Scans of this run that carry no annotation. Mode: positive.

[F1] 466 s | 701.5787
701.577|1000
59.063|165
184.073|70
559.466|19

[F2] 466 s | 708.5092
708.511|1000
663.453|656
607.388|298
551.328|237
667.232|195
495.266|161
439.209|36

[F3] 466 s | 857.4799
857.483|1000
195.036|523
799.663|447
184.074|130
116.967|39
674.524|28
798.631|23
762.504|18
798.511|16

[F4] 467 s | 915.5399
721.503|1000
253.089|302
195.039|119
857.472|105
915.530|97
857.689|63
857.634|39
829.564|31
59.063|30

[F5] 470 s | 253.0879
195.036|1000
116.969|551
59.063|402
253.090|112
134.979|45
152.989|22
88.938|21

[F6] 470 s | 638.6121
603.525|1000
339.287|171
340.294|129
621.543|116
341.294|90
337.273|81
283.261|68
311.294|62
338.281|62
621.292|32
338.269|30
602.527|29
601.516|29
621.515|24

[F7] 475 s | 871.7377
813.684|1000
184.074|142
871.735|130

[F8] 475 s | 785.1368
766.653|1000
604.604|541
264.267|354
184.074|261
586.593|172
282.280|88
588.606|54
574.581|47
750.587|47
767.652|46
622.617|45
725.512|43
588.618|32
252.268|32

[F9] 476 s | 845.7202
787.667|1000
184.073|172
845.722|135
787.595|54

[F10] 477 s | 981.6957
787.666|1000
981.697|193
184.073|130

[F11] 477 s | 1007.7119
813.683|1000
1007.710|206
184.074|104

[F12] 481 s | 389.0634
195.037|1000
116.968|245
371.055|195
389.064|70
134.979|37

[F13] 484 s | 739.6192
739.622|1000
59.062|116
468.369|110
466.359|44

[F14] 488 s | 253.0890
195.038|1000
116.969|591
59.064|401
134.979|54
88.937|25
114.953|22

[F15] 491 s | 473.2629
195.037|1000
237.082|739
59.062|353
279.097|227
59.070|165
304.864|40

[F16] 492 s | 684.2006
684.204|1000
429.091|236
341.018|148
355.071|103
221.083|33
281.050|28
359.021|25
489.064|20
295.095|19
266.997|16
537.482|16
268.981|15
400.978|13
73.050|13

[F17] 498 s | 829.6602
811.687|1000
823.668|702
184.073|646
649.633|408
764.586|251
631.624|232
640.602|196
776.596|150
652.598|119
185.077|114
264.267|101
619.623|97
633.650|87
265.271|62

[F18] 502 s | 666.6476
666.643|1000
648.626|126
311.293|103
631.556|68
59.064|32
649.315|21
630.623|17
649.532|15
369.336|11
369.359|10
264.267|9
369.322|8
369.303|8
217.108|7

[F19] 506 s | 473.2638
473.266|1000
195.038|229
59.063|200
279.092|135
237.084|128
116.968|54
59.071|29
413.318|28
422.335|21
184.069|18
232.982|10

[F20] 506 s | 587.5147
587.522|1000
59.061|176
195.038|134
570.385|56
116.969|51
466.948|31
314.276|17
313.266|17
196.040|7

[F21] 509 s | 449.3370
449.342|1000
59.063|492
428.341|203
195.032|129
116.968|108
255.008|104
196.037|63
388.971|62
428.836|49
414.307|48
197.037|39
255.118|38
197.052|33
428.864|33

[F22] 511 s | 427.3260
427.321|1000
418.330|172
410.392|142
232.987|128
195.047|98
264.275|91
418.314|86
116.972|61
101.123|56
101.058|42

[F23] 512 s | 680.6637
680.664|1000
663.451|149
59.063|122
495.264|52
607.394|47
604.603|43
551.324|40
586.600|15
264.269|13
678.474|10
439.202|8
622.615|7
252.280|5

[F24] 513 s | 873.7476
815.699|1000
184.073|160
873.756|156
814.584|25

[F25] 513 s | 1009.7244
815.701|1000
1009.729|189
184.074|159

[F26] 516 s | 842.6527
195.036|1000
184.074|605
784.584|209
630.620|103
185.078|71
783.580|62
116.969|49
839.976|42
264.267|33
670.634|28
648.624|28
630.595|28
837.684|25
833.671|25

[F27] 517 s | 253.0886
195.036|1000
116.968|604
59.063|418
253.089|111
134.979|51
152.989|27
88.938|20

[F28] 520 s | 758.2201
758.215|1000
503.109|120
281.051|106
429.085|62
341.020|49
415.036|43
184.073|43
355.070|34
299.062|27
221.084|22
326.965|13
359.027|12
147.065|8
369.119|8

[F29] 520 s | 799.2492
799.248|1000
411.046|469
217.017|218
605.077|167
587.050|98
59.064|74
393.031|52
184.072|46
782.581|41
760.597|19
587.069|17
781.138|16
781.074|14
760.573|12

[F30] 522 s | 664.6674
664.669|1000
646.646|728
647.670|240
647.545|188
59.063|138
608.391|123
552.329|113
496.257|111
279.288|88
280.292|53
365.296|52
629.616|45
629.528|34
279.276|33

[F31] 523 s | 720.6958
720.697|1000
579.531|178
59.062|78
184.074|22
264.265|20
644.632|19
278.293|7
703.491|5

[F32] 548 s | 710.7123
710.712|1000
59.063|101
647.652|94
665.663|23
652.667|17
439.382|15
669.223|11
634.652|9
278.288|7

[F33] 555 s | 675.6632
640.629|1000
360.353|327
675.666|147
658.642|26

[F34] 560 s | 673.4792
638.614|1000
358.338|105
479.329|80
548.018|62
369.339|57
560.055|55
358.360|44
639.639|25
548.045|23

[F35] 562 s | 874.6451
874.653|1000
680.623|989
217.019|407

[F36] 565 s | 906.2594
906.259|1000
429.090|152
355.072|112
341.020|39
281.052|30
221.085|28
503.104|18
889.237|16
295.105|14
415.039|12
359.032|9
299.065|7
577.134|7
267.000|5

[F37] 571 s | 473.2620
473.264|1000
59.063|199
195.036|195
237.083|186
279.094|74
116.968|33
134.979|16
413.164|12
413.264|10
200.064|8
388.207|6
381.204|6
279.193|6
295.188|6

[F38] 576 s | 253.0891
195.036|1000
116.968|589
59.063|412
253.090|109
134.979|52
152.989|22
114.952|21

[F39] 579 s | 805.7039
805.699|1000
59.063|127
184.073|18
601.500|17
622.467|13

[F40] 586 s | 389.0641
195.036|1000
116.968|251
371.053|173
389.067|72
134.978|36

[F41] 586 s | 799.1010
411.047|1000
605.074|470
217.017|405
799.101|252
587.058|92
393.036|48
587.086|24

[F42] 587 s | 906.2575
906.250|1000
429.086|164
355.069|130
221.086|36
503.101|35
341.025|35
897.675|31
897.704|31
359.026|23
281.048|21
299.055|15
225.047|13
295.093|12
225.041|8

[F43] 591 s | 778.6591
743.618|1000
507.440|363
577.517|323
491.343|261
761.629|261
521.455|181
473.329|179
221.047|157
535.477|106
237.044|105
479.405|100
479.305|82
540.529|78
505.417|72

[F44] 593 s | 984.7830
984.779|1000
899.709|811
924.755|60
967.687|24
59.062|20

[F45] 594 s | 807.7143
807.719|1000
59.062|134
184.074|95
495.435|83
521.437|50
575.504|41
519.426|39
624.486|37
547.472|34
493.429|30
789.781|27
748.453|27
578.496|23
575.530|23

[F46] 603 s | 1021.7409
1021.742|1000
195.035|852
116.968|47
875.698|30
827.676|18

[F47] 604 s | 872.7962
575.494|1000
574.491|870
855.733|848
599.496|582
601.509|491
577.509|475
576.507|465
598.491|407
600.506|398
573.486|375
597.486|112
572.474|106
837.722|99
603.521|59

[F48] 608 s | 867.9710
580.536|1000
579.532|553
578.516|130
550.483|118
850.766|105
594.513|105
552.503|101
563.799|88
564.792|74
809.595|68
577.512|63
612.869|62
570.557|57
799.667|57

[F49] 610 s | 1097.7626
1097.769|1000
195.036|884
903.729|171
116.967|36
902.727|26

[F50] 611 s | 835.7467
835.743|1000
575.504|225
547.472|187
523.469|174
549.490|95
521.458|85
59.064|53
577.516|37
536.466|35
603.541|30
285.241|26
537.492|25
562.500|24
551.511|24

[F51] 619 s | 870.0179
572.574|1000
561.484|395
563.509|373
537.489|318
575.506|315
598.589|283
852.802|252
811.622|224
250.251|180
570.568|131
579.521|113
811.587|112
599.513|101
581.539|99

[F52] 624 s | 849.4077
575.502|1000
549.487|548
551.503|398
576.507|354
577.518|320
550.491|177
552.507|134
578.522|115
603.534|98
604.538|39
831.741|20

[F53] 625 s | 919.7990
614.893|1000
613.896|549
604.534|93
615.898|75
577.510|65
637.415|48
663.426|46
612.879|45
606.553|42
88.075|41
619.558|40
576.499|34
575.502|34
59.062|32

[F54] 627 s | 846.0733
369.351|1000
828.800|981
787.604|330
787.592|198
546.533|165
546.565|165
787.663|66
147.115|29

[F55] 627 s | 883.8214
601.519|1000
575.502|934
577.518|894
603.530|535
857.761|269
839.752|164
263.240|151
239.239|148
874.805|148
265.253|123
337.275|108
339.287|101
313.278|96
577.077|80

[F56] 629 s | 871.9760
572.578|1000
573.486|593
854.736|581
574.489|573
576.496|484
855.758|455
598.487|437
575.502|373
599.505|353
574.535|345
601.509|339
574.599|290
602.545|283
250.253|273

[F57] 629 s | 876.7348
577.510|1000
603.525|973
576.506|907
602.522|905
578.521|814
579.524|788
575.502|335
601.518|278
859.765|275
605.539|103
604.537|86
873.979|43
841.754|42
263.237|33

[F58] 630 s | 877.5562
578.517|1000
577.511|988
603.526|974
579.526|805
604.528|597
576.506|593
602.522|536
580.527|430
575.502|149
860.770|146
601.519|112
605.540|90
859.763|54
606.542|52

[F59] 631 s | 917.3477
917.343|1000
612.884|787
613.891|460
611.877|70
614.891|40

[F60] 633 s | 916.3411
916.339|1000
611.878|431
612.885|406
613.889|143
610.871|39
59.063|23
614.895|14
905.762|9

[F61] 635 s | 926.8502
627.534|1000
909.789|837
577.518|765
653.549|671
603.534|542
629.550|464
625.518|306
601.518|137
891.777|87
315.268|85
599.503|84
605.545|61
339.290|55
631.565|46

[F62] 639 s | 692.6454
370.355|1000
371.358|605
369.351|410
161.132|23
675.595|22
147.117|21

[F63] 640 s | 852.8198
579.526|1000
578.523|874
553.510|518
552.507|508
577.518|235
551.502|196
550.486|28
581.540|22
835.769|21

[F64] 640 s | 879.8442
579.526|1000
580.529|744
605.541|608
578.522|590
606.545|529
604.537|294
577.516|196
603.532|73
581.539|59
862.783|56
582.545|39
576.506|32

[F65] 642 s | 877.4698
577.518|1000
603.534|637
578.522|574
604.538|395
575.502|80
579.532|69
576.506|47
580.536|39
265.253|22

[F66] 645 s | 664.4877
369.355|1000
629.531|250
647.528|218
629.390|209
367.328|127
647.387|97
161.128|72
296.192|65
163.147|64
367.347|32

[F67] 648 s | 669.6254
371.358|1000
370.355|864
669.626|614
372.361|488
369.352|234
147.117|22
148.120|22
161.133|21

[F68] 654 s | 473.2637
473.265|1000
237.083|484
195.035|437
59.062|251
279.091|159
116.967|73
201.053|24
134.982|17
135.000|13

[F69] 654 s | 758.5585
758.568|1000
184.072|176
355.070|21
429.093|21
503.114|15
125.000|8
281.038|6
221.086|5

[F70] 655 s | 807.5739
747.562|1000
807.573|946
369.348|362
319.194|186
748.565|115
184.074|99
379.222|58
535.470|53
337.206|49
748.592|31
726.398|31
804.979|22
748.494|21
748.772|21

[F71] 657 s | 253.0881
195.036|1000
116.968|632
59.063|392
253.090|100
134.979|46
114.953|24
152.990|23
88.937|21

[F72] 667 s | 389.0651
195.036|1000
116.969|232
371.054|183
389.065|70
134.979|36

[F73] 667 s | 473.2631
473.264|1000
237.082|394
195.036|358
59.064|195
279.093|85
116.970|57
134.978|22
471.750|11

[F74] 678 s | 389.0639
195.036|1000
116.968|256
371.054|204
389.065|73
134.979|36

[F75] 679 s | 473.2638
473.263|1000
237.083|292
195.036|252
59.063|182
279.092|53
116.968|44
134.978|8
388.215|7
201.042|6

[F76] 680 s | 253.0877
195.037|1000
116.968|692
59.063|416
253.090|123
134.979|63
152.989|26
88.938|23
114.953|22

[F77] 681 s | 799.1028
411.047|1000
217.019|492
605.074|303
799.099|166
393.037|39
587.064|34

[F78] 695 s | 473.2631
473.264|1000
237.083|306
195.036|266
59.063|199
116.968|56
279.094|53
388.205|10
217.016|9
134.979|9
412.966|8
152.990|8
413.260|7

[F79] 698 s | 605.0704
217.018|1000
411.046|995
605.077|108

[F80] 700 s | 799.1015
411.046|1000
217.017|530
605.074|340
799.100|198
587.059|50
393.034|22

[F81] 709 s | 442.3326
442.336|1000
425.310|950
357.150|195
384.246|191
117.092|128
384.312|122
175.133|117
59.063|104
425.363|97
357.167|84
406.217|83
379.189|57
425.256|55
233.188|54

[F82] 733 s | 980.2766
980.273|1000
429.088|120
503.108|82
355.070|63
281.049|50
221.083|27
341.018|25
786.610|24
299.062|15
786.632|12
720.693|12
944.825|9

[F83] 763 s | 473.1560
237.083|1000
195.036|806
59.063|556
473.161|293
279.095|197
116.968|142
388.212|42
279.155|36
152.986|20

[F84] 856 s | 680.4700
663.451|1000
607.390|237
495.265|185
551.329|180
680.478|170
439.199|30

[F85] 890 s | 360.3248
163.075|1000
360.323|713
105.035|225
325.113|154
343.106|129
145.048|120
217.017|94
127.039|89
342.225|89
324.219|86
343.149|78
343.165|59
85.031|54
343.287|34

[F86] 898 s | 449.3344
59.063|1000
195.036|561
238.996|278
116.967|180
254.970|177
196.039|145
364.131|106
197.037|78
369.302|27

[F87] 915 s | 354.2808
354.285|1000
337.223|440
175.133|252
103.075|239
59.052|209
319.266|174
312.971|165
294.003|111
87.045|76
273.258|67
337.303|60
291.268|55
233.987|50
336.328|45

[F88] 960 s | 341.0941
341.095|1000
259.064|367
152.065|51
229.042|48
59.062|22
228.093|22
165.071|19
91.055|9

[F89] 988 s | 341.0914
341.094|1000
259.064|472
59.063|51
152.062|49
229.038|36
228.095|24
165.072|20

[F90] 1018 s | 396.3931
59.063|1000
149.023|954
379.207|668
396.390|585
101.060|334
379.250|282
361.198|217
261.148|99
249.076|96
113.133|73
195.035|59
343.236|57
378.180|45
71.088|39

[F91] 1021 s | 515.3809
455.010|1000
515.383|594
237.081|456
239.001|404
195.037|310
455.223|221
455.072|168
427.058|163
59.063|163
263.053|104
455.125|84
100.113|79
394.149|78
217.016|73

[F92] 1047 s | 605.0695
217.018|1000
411.046|964
605.074|115

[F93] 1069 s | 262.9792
262.982|1000
101.009|730
104.993|587
143.056|551
203.076|401
143.019|379
203.113|346
161.066|325
195.036|239
82.999|228
161.028|166
119.020|131
116.968|122
180.978|86

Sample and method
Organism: Homo sapiens
Time: 3 months
Clinical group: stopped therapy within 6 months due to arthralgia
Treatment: aromatase inhibitor therapy
Material: serum
Method: positive mode
Title: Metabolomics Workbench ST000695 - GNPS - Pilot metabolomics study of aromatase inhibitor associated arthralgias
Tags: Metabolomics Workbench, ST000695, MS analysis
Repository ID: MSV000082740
